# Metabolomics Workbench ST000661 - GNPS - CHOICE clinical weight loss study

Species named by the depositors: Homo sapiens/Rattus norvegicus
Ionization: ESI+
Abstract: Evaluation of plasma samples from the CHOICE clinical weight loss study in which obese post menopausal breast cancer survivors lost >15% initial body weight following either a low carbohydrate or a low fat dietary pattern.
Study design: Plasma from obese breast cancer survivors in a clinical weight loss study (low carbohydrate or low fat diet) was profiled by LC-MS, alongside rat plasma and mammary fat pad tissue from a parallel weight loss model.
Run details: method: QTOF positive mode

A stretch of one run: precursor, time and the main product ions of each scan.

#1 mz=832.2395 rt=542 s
{"mzs": [221.084, 281.050, 341.021, 355.070, 415.039, 429.090, 594.171, 638.158, 815.207, 832.238], "intensities": [43, 59, 44, 236, 74, 60, 39, 139, 40, 1000]}

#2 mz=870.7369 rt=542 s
{"mzs": [184.072, 573.487, 575.505, 576.501, 597.494, 599.489, 599.511, 812.616, 853.730, 870.736], "intensities": [40, 112, 50, 24, 45, 33, 43, 35, 154, 1000]}

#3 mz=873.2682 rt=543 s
{"mzs": [59.062, 575.483, 575.509, 576.509, 599.511, 855.745, 873.271], "intensities": [95, 329, 1000, 66, 470, 721, 943]}

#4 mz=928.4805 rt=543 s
{"mzs": [59.063, 195.038, 577.507, 734.582, 868.596, 870.418, 901.476, 909.718, 909.787, 928.482], "intensities": [27, 39, 21, 6, 7, 88, 160, 74, 64, 1000]}

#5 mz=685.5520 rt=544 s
{"mzs": [317.209, 369.348, 412.353, 439.381, 440.382, 467.409, 468.413, 495.438, 496.441, 685.551], "intensities": [72, 34, 36, 81, 155, 111, 250, 33, 40, 1000]}

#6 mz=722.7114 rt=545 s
{"mzs": [59.063, 369.354, 425.364, 425.389, 449.363, 561.483, 575.538, 646.647, 686.658, 722.711], "intensities": [136, 48, 104, 45, 109, 59, 46, 63, 58, 1000]}

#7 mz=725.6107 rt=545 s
{"mzs": [59.064, 161.132, 311.224, 357.198, 397.375, 531.271, 531.292, 593.372, 725.601], "intensities": [99, 13, 37, 79, 42, 84, 70, 38, 1000]}

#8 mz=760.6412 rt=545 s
{"mzs": [184.074, 461.375, 463.374, 465.384, 519.443, 571.461, 573.485, 599.504, 743.630, 760.642], "intensities": [271, 66, 223, 40, 46, 103, 112, 184, 173, 1000]}

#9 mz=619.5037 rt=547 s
{"mzs": [241.088, 243.101, 297.148, 299.163, 353.211, 479.354, 507.386, 563.447, 601.496, 619.508], "intensities": [13, 22, 76, 23, 39, 12, 39, 102, 11, 1000]}

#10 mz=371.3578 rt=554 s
{"mzs": [116.968, 148.118, 184.854, 195.036, 268.947, 311.001, 329.007, 353.041, 355.070, 371.358], "intensities": [520, 48, 61, 1000, 145, 117, 319, 100, 51, 829]}

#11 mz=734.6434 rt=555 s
{"mzs": [184.074, 356.981, 365.212, 367.333, 367.373, 369.353, 413.397, 609.255, 643.556, 734.645], "intensities": [111, 52, 53, 279, 30, 316, 56, 39, 30, 1000]}

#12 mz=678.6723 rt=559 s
{"mzs": [252.268, 264.269, 282.276, 580.535, 620.505, 642.658, 642.672, 660.672, 664.422, 678.677], "intensities": [24, 482, 28, 37, 46, 54, 46, 1000, 31, 400]}

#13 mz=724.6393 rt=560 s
{"mzs": [397.381, 397.399, 451.379, 467.394, 479.410, 507.451, 535.466, 664.457, 706.707, 724.640], "intensities": [106, 67, 202, 109, 116, 88, 90, 86, 59, 1000]}

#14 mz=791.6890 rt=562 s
{"mzs": [492.414, 493.415, 494.409, 494.433, 600.505, 601.513, 602.511, 731.581, 774.651, 791.686], "intensities": [59, 131, 42, 46, 53, 74, 118, 59, 46, 1000]}

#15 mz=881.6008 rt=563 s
{"mzs": [116.968, 195.036, 577.513, 597.490, 599.504, 603.543, 687.555, 821.615, 878.987, 881.601], "intensities": [58, 777, 32, 91, 118, 62, 60, 33, 42, 1000]}

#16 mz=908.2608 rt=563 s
{"mzs": [281.046, 341.022, 357.067, 429.092, 431.086, 597.486, 606.549, 625.542, 881.754, 908.262], "intensities": [25, 78, 68, 70, 94, 85, 62, 66, 75, 1000]}

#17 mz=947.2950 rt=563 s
{"mzs": [59.063, 621.510, 753.191, 883.990, 887.184, 929.057, 947.296], "intensities": [61, 89, 33, 71, 249, 73, 1000]}

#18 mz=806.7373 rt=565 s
{"mzs": [184.074, 264.269, 502.499, 623.497, 721.474, 743.466, 746.623, 788.672, 793.636, 806.739], "intensities": [131, 187, 151, 20, 23, 23, 39, 32, 35, 1000]}

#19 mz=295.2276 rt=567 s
{"mzs": [114.952, 116.968, 127.089, 134.978, 135.118, 179.143, 195.035, 237.082, 277.215, 295.223], "intensities": [28, 539, 29, 83, 28, 119, 828, 1000, 286, 104]}

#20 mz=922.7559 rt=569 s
{"mzs": [428.366, 444.390, 445.382, 462.395, 601.516, 618.518, 890.764, 905.760, 919.738, 922.754], "intensities": [107, 16, 84, 51, 32, 18, 143, 28, 20, 1000]}

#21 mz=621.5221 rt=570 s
{"mzs": [151.071, 191.112, 195.034, 223.047, 299.156, 335.175, 342.018, 415.354, 416.356, 621.515], "intensities": [58, 14, 122, 35, 44, 38, 29, 112, 75, 1000]}

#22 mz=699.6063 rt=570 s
{"mzs": [147.114, 197.079, 303.233, 315.303, 395.365, 397.382, 579.532, 601.518, 601.550, 699.605], "intensities": [29, 24, 81, 26, 57, 482, 102, 175, 24, 1000]}

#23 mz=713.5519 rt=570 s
{"mzs": [197.080, 237.106, 245.120, 369.349, 439.379, 440.376, 467.443, 523.379, 552.499, 653.144], "intensities": [1000, 331, 149, 481, 550, 661, 155, 218, 168, 183]}

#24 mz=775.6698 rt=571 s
{"mzs": [59.062, 59.074, 184.077, 445.217, 578.527, 715.458, 739.595, 757.522, 757.556, 775.670], "intensities": [69, 22, 18, 14, 33, 169, 84, 28, 9, 1000]}

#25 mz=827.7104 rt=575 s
{"mzs": [184.072, 479.401, 571.472, 599.489, 762.513, 767.460, 769.624, 769.656, 809.590, 827.706], "intensities": [50, 13, 8, 11, 13, 13, 43, 12, 159, 1000]}

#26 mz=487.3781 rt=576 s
{"mzs": [165.090, 190.116, 203.106, 217.017, 217.120, 324.902, 427.007, 427.026, 427.359, 445.365], "intensities": [488, 245, 265, 246, 393, 301, 522, 223, 993, 1000]}

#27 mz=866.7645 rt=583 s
{"mzs": [337.273, 519.441, 545.456, 547.474, 569.455, 571.472, 593.513, 599.503, 623.502, 849.695], "intensities": [161, 524, 1000, 226, 587, 263, 322, 978, 335, 625]}

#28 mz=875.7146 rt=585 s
{"mzs": [575.504, 576.505, 577.515, 578.521, 601.518, 602.522, 847.680, 857.713, 858.762, 875.703], "intensities": [225, 509, 237, 385, 235, 507, 92, 118, 94, 1000]}

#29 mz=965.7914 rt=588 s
{"mzs": [217.017, 429.374, 445.367, 503.429, 602.522, 735.503, 771.646, 905.622, 947.707, 965.782], "intensities": [57, 165, 124, 45, 70, 59, 454, 58, 459, 1000]}

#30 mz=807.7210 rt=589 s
{"mzs": [59.064, 184.073, 467.391, 467.415, 493.421, 548.480, 576.514, 577.513, 773.654, 807.713], "intensities": [81, 119, 37, 48, 62, 26, 27, 83, 25, 1000]}

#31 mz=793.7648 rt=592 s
{"mzs": [494.428, 495.441, 496.445, 519.441, 520.445, 547.471, 548.476, 575.503, 576.508, 604.539], "intensities": [179, 645, 965, 523, 876, 218, 463, 393, 1000, 183]}

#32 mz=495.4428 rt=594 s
{"mzs": [71.089, 195.040, 217.020, 259.064, 301.133, 495.438], "intensities": [17, 14, 60, 346, 18, 1000]}

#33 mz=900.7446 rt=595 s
{"mzs": [599.506, 601.517, 602.525, 603.531, 620.472, 865.756, 883.771, 897.868], "intensities": [73, 1000, 130, 601, 66, 37, 167, 61]}

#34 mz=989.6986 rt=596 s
{"mzs": [349.210, 623.504, 645.487, 663.493, 669.487, 685.424, 687.504, 946.696, 949.726, 989.692], "intensities": [77, 59, 220, 56, 94, 72, 41, 20, 1000, 880]}

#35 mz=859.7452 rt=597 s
{"mzs": [59.065, 561.492, 562.491, 599.505, 600.506, 605.503, 825.714, 842.709, 842.732, 859.745], "intensities": [24, 28, 104, 27, 27, 19, 27, 23, 54, 1000]}

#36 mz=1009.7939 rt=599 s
{"mzs": [195.035, 623.509, 851.701, 924.713, 927.733, 949.723, 951.737, 965.685, 1006.488, 1009.805], "intensities": [44, 43, 56, 52, 232, 1000, 648, 30, 48, 554]}

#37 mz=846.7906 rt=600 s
{"mzs": [547.470, 548.476, 549.480, 573.482, 575.500, 599.503, 600.507, 601.512, 603.529, 829.720], "intensities": [640, 696, 1000, 263, 232, 154, 329, 650, 129, 612]}

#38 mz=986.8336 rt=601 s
{"mzs": [59.064, 599.507, 624.523, 898.871, 901.569, 901.724, 904.730, 926.725, 928.756, 942.717], "intensities": [12, 11, 15, 15, 23, 1000, 23, 76, 32, 12]}

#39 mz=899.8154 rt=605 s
{"mzs": [598.488, 599.498, 600.505, 601.511, 602.516, 603.523, 604.527, 864.741, 882.754, 896.918], "intensities": [64, 275, 711, 962, 1000, 172, 140, 58, 757, 38]}

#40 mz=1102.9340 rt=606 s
{"mzs": [184.073, 195.036, 429.376, 430.378, 623.407, 624.410, 625.413, 798.700, 926.745, 1102.936], "intensities": [117, 93, 23, 23, 18, 22, 11, 25, 10, 1000]}

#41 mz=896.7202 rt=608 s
{"mzs": [203.180, 269.227, 287.238, 313.274, 337.274, 575.503, 599.503, 601.519, 623.503, 879.744], "intensities": [77, 95, 143, 112, 106, 1000, 398, 62, 463, 410]}

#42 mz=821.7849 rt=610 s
{"mzs": [520.445, 522.461, 523.473, 524.475, 547.473, 548.475, 575.502, 576.507, 578.522, 604.541], "intensities": [145, 140, 581, 1000, 548, 956, 453, 961, 119, 185]}

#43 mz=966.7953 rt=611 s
{"mzs": [429.373, 430.380, 446.378, 488.428, 489.434, 647.490, 647.518, 669.480, 951.744, 966.808], "intensities": [79, 100, 28, 29, 34, 45, 28, 27, 498, 1000]}

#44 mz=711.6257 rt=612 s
{"mzs": [123.119, 165.090, 203.105, 205.122, 231.137, 409.339, 427.354, 445.365, 635.382, 711.627], "intensities": [10, 60, 6, 32, 20, 18, 284, 341, 11, 1000]}

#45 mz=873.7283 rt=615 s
{"mzs": [573.487, 574.491, 575.503, 576.507, 577.518, 578.522, 599.503, 600.507, 838.736, 856.747], "intensities": [77, 136, 646, 1000, 122, 210, 434, 787, 58, 484]}

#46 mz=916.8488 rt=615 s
{"mzs": [262.252, 264.269, 392.389, 575.502, 597.484, 605.551, 612.609, 877.724, 899.784, 916.847], "intensities": [98, 34, 9, 9, 9, 38, 146, 93, 14, 1000]}

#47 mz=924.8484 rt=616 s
{"mzs": [575.503, 576.507, 577.511, 599.503, 625.516, 626.523, 627.532, 650.522, 651.525, 907.769], "intensities": [417, 1000, 914, 170, 174, 189, 504, 235, 316, 561]}

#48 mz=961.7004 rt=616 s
{"mzs": [623.497, 639.531, 640.534, 674.522, 903.740, 903.794, 926.805, 944.801, 958.617, 961.701], "intensities": [26, 59, 50, 51, 690, 26, 28, 33, 29, 1000]}

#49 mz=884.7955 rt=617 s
{"mzs": [537.488, 561.485, 563.502, 577.517, 585.487, 587.502, 599.504, 611.502, 625.521, 867.745], "intensities": [682, 87, 1000, 186, 215, 415, 279, 193, 263, 419]}

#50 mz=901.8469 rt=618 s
{"mzs": [577.509, 599.501, 600.505, 601.513, 602.520, 603.527, 604.532, 605.542, 606.546, 884.771], "intensities": [62, 81, 259, 629, 1000, 738, 746, 81, 68, 613]}

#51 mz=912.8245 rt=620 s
{"mzs": [564.507, 565.514, 566.523, 589.521, 599.503, 601.512, 613.521, 615.534, 827.706, 895.772], "intensities": [56, 53, 57, 64, 612, 79, 155, 1000, 59, 425]}

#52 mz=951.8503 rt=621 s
{"mzs": [601.516, 602.520, 603.534, 628.537, 629.540, 651.534, 652.537, 653.549, 654.550, 934.793], "intensities": [472, 714, 191, 172, 253, 353, 629, 274, 607, 1000]}

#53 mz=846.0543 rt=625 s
{"mzs": [264.267, 547.465, 547.494, 548.479, 589.516, 600.505, 600.524, 785.664, 828.729, 830.700], "intensities": [1000, 411, 288, 591, 256, 344, 258, 295, 354, 405]}

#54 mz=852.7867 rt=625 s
{"mzs": [547.470, 551.504, 552.515, 553.512, 575.505, 577.511, 578.517, 579.529, 603.528, 852.794], "intensities": [74, 776, 98, 161, 1000, 148, 241, 285, 82, 837]}

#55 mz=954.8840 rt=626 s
{"mzs": [264.270, 282.278, 631.550, 632.630, 645.483, 650.642, 929.759, 936.874, 937.798, 954.882], "intensities": [32, 41, 29, 42, 33, 569, 329, 428, 30, 1000]}

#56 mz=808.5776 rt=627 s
{"mzs": [147.115, 161.134, 184.074, 243.203, 259.243, 369.352, 537.477, 537.503, 749.523, 808.586], "intensities": [16, 16, 207, 10, 11, 126, 11, 11, 18, 1000]}

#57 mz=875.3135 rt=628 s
{"mzs": [573.490, 575.504, 576.511, 577.520, 578.524, 579.534, 601.518, 602.526, 603.533, 857.758], "intensities": [63, 925, 64, 858, 56, 65, 1000, 67, 53, 117]}

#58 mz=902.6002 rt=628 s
{"mzs": [599.504, 600.507, 601.515, 602.522, 603.529, 604.539, 605.542, 867.771, 884.782, 885.783], "intensities": [163, 465, 580, 715, 992, 1000, 825, 56, 120, 439]}

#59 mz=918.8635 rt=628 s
{"mzs": [264.269, 392.391, 605.538, 614.524, 614.624, 828.661, 858.715, 900.755, 915.933, 918.862], "intensities": [128, 9, 7, 6, 149, 10, 11, 7, 6, 1000]}

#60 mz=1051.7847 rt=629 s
{"mzs": [195.036, 264.269, 614.622, 893.750, 905.750, 905.776, 906.775, 918.764, 1016.846, 1051.775], "intensities": [431, 59, 142, 51, 58, 73, 43, 351, 82, 1000]}

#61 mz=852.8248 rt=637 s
{"mzs": [550.493, 551.503, 552.507, 553.510, 577.518, 578.523, 579.532, 581.543, 606.556, 607.564], "intensities": [30, 366, 216, 250, 189, 391, 1000, 24, 22, 28]}

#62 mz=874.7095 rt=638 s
{"mzs": [263.237, 446.360, 575.503, 576.509, 577.518, 600.501, 601.519, 603.535, 856.749, 857.761], "intensities": [39, 46, 982, 81, 878, 46, 1000, 78, 34, 163]}

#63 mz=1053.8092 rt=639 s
{"mzs": [116.967, 168.982, 195.036, 367.317, 605.547, 625.510, 631.565, 651.530, 653.552, 797.698], "intensities": [56, 24, 1000, 24, 89, 31, 161, 54, 27, 31]}

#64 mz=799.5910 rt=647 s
{"mzs": [135.115, 149.134, 161.133, 184.071, 343.194, 397.383, 403.215, 403.236, 723.608, 799.589], "intensities": [9, 8, 13, 9, 495, 135, 15, 10, 9, 1000]}

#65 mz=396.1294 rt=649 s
{"mzs": [101.077, 140.986, 147.113, 195.045, 201.042, 202.046, 229.196], "intensities": [52, 122, 62, 72, 395, 1000, 233]}

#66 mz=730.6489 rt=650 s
{"mzs": [149.131, 189.161, 193.192, 203.179, 229.193, 382.146, 383.365, 383.390, 392.291, 730.652], "intensities": [39, 44, 33, 57, 36, 31, 1000, 63, 63, 232]}

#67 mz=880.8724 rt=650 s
{"mzs": [551.504, 577.518, 578.522, 579.531, 580.539, 581.540, 605.554, 606.553, 607.559, 878.010], "intensities": [61, 174, 353, 1000, 354, 358, 154, 306, 721, 25]}

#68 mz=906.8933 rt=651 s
{"mzs": [577.512, 603.534, 604.538, 605.542, 606.553, 607.559, 608.569, 609.572, 632.569, 633.573], "intensities": [190, 231, 787, 1000, 530, 698, 334, 376, 131, 216]}

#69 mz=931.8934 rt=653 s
{"mzs": [601.519, 602.523, 604.539, 629.548, 630.554, 631.565, 632.570, 633.582, 634.586, 914.823], "intensities": [435, 756, 309, 184, 347, 456, 869, 517, 1000, 242]}

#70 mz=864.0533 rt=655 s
{"mzs": [561.522, 562.524, 563.539, 564.541, 565.554, 566.559, 589.552, 590.559, 604.539, 846.801], "intensities": [220, 488, 416, 924, 385, 1000, 151, 326, 250, 265]}

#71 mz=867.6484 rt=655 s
{"mzs": [253.252, 579.534, 580.538], "intensities": [11, 616, 1000]}

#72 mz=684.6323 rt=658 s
{"mzs": [243.209, 287.257, 288.257, 369.354, 383.297, 411.339, 439.408, 569.403, 673.583, 684.631], "intensities": [28, 34, 28, 754, 28, 29, 30, 68, 40, 1000]}

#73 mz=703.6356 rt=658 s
{"mzs": [184.073, 195.033, 287.245, 369.344, 488.249, 491.281, 509.301, 643.347, 685.317, 703.638], "intensities": [262, 42, 29, 49, 38, 38, 345, 33, 52, 1000]}

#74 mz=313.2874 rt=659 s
{"mzs": [59.068, 91.055, 105.026, 135.115, 149.023, 170.132, 175.152, 203.171, 253.216, 313.286], "intensities": [78, 998, 35, 78, 1000, 176, 45, 192, 215, 951]}

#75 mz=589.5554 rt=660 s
{"mzs": [57.070, 57.077, 57.081, 71.087, 85.103, 195.030, 201.042, 395.070, 589.554], "intensities": [10, 9, 7, 12, 8, 17, 13, 55, 1000]}

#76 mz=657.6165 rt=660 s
{"mzs": [203.179, 253.992, 289.270, 309.053, 369.351, 369.364, 370.341, 592.369, 592.395, 657.613], "intensities": [39, 33, 147, 67, 65, 40, 80, 50, 118, 1000]}

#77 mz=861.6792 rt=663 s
{"mzs": [317.085, 415.360, 445.311, 581.367, 582.380, 583.384, 595.388, 721.490, 855.749, 861.677], "intensities": [17, 21, 36, 13, 18, 49, 16, 13, 19, 1000]}

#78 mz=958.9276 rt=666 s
{"mzs": [575.504, 601.520, 603.534, 629.551, 631.566, 657.582, 659.598, 661.614, 685.614, 941.855], "intensities": [359, 631, 84, 52, 55, 74, 636, 1000, 356, 177]}

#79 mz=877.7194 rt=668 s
{"mzs": [576.509, 577.517, 578.521, 579.529, 580.537, 597.477, 603.530, 604.537, 874.958, 877.727], "intensities": [21, 76, 122, 24, 27, 15, 40, 119, 14, 1000]}

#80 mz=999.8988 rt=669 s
{"mzs": [621.492, 672.596, 678.637, 686.610, 687.626, 700.630, 702.640, 709.631, 989.856, 999.910], "intensities": [24, 28, 14, 21, 15, 40, 21, 18, 465, 1000]}

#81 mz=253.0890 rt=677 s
{"mzs": [59.064, 88.937, 114.952, 116.968, 134.978, 152.989, 195.036, 253.088], "intensities": [447, 30, 36, 810, 64, 29, 1000, 75]}

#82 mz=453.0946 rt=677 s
{"mzs": [116.966, 217.018, 259.064], "intensities": [57, 305, 1000]}

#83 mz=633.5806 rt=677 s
{"mzs": [71.090, 177.069, 631.573, 633.584], "intensities": [30, 12, 23, 1000]}

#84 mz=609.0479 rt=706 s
{"mzs": [217.018, 350.991, 393.037, 609.047], "intensities": [114, 21, 1000, 157]}

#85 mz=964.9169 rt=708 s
{"mzs": [551.502, 579.533, 607.568, 635.593, 663.629, 691.661, 879.743, 882.756, 906.761, 964.928], "intensities": [115, 146, 15, 13, 173, 323, 78, 13, 14, 1000]}

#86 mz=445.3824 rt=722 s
{"mzs": [139.075, 147.066, 289.288, 307.298, 341.018, 385.349, 403.363, 417.372, 427.357, 429.089], "intensities": [420, 184, 287, 384, 1000, 217, 179, 339, 343, 598]}

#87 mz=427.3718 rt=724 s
{"mzs": [139.113, 185.117, 195.038, 217.019, 232.989, 233.015, 233.089, 344.985, 367.236, 427.369], "intensities": [246, 1000, 230, 938, 871, 201, 151, 306, 189, 896]}

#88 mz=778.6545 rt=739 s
{"mzs": [221.048, 461.294, 473.329, 489.324, 713.577, 725.617, 743.621, 760.647, 761.634, 778.660], "intensities": [212, 67, 301, 56, 40, 106, 1000, 47, 114, 802]}

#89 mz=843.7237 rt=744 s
{"mzs": [299.126, 546.462, 563.407, 577.426, 615.497, 825.695, 826.717, 828.702, 841.044, 843.722], "intensities": [6, 7, 8, 19, 9, 7, 105, 27, 15, 1000]}

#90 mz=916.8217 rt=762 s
{"mzs": [59.064, 601.513, 603.526, 617.551, 619.561, 722.474, 821.479, 881.565, 881.770, 916.822], "intensities": [24, 17, 20, 53, 38, 22, 24, 19, 20, 1000]}

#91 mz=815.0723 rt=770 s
{"mzs": [232.983, 324.907, 427.011, 445.022, 500.923, 560.985, 603.029, 621.040, 797.058, 815.067], "intensities": [20, 47, 516, 40, 13, 12, 1000, 973, 719, 491]}

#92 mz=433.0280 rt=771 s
{"mzs": [217.017, 237.084, 238.999, 239.089, 345.054, 433.031], "intensities": [108, 17, 1000, 16, 21, 271]}

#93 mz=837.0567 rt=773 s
{"mzs": [393.036, 448.993, 467.007, 603.048, 624.986, 627.000, 643.022, 774.823, 819.040, 837.062], "intensities": [98, 621, 26, 34, 62, 30, 586, 48, 1000, 171]}

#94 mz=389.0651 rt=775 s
{"mzs": [116.969, 134.978, 152.989, 195.036, 329.008, 371.055, 389.065], "intensities": [312, 56, 27, 1000, 19, 162, 59]}

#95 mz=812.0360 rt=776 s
{"mzs": [339.881, 355.876, 441.986, 515.901, 531.893, 575.960, 616.174, 618.005, 618.180, 812.033], "intensities": [21, 23, 110, 47, 22, 40, 24, 1000, 35, 302]}

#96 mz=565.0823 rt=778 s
{"mzs": [116.969, 195.036, 268.950, 295.001, 310.997, 329.007, 353.044, 371.055, 565.083], "intensities": [30, 258, 33, 12, 56, 158, 30, 1000, 88]}

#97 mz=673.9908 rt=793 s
{"mzs": [195.036, 339.883, 441.988, 442.980, 443.985, 479.965, 618.006, 620.005, 636.013, 673.993], "intensities": [23, 52, 1000, 28, 53, 138, 715, 21, 411, 294]}

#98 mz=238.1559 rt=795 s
{"mzs": [84.083, 116.969, 117.972, 134.979, 195.036, 196.040, 196.106, 196.144, 221.154, 238.154], "intensities": [258, 1000, 499, 95, 345, 735, 195, 224, 90, 868]}
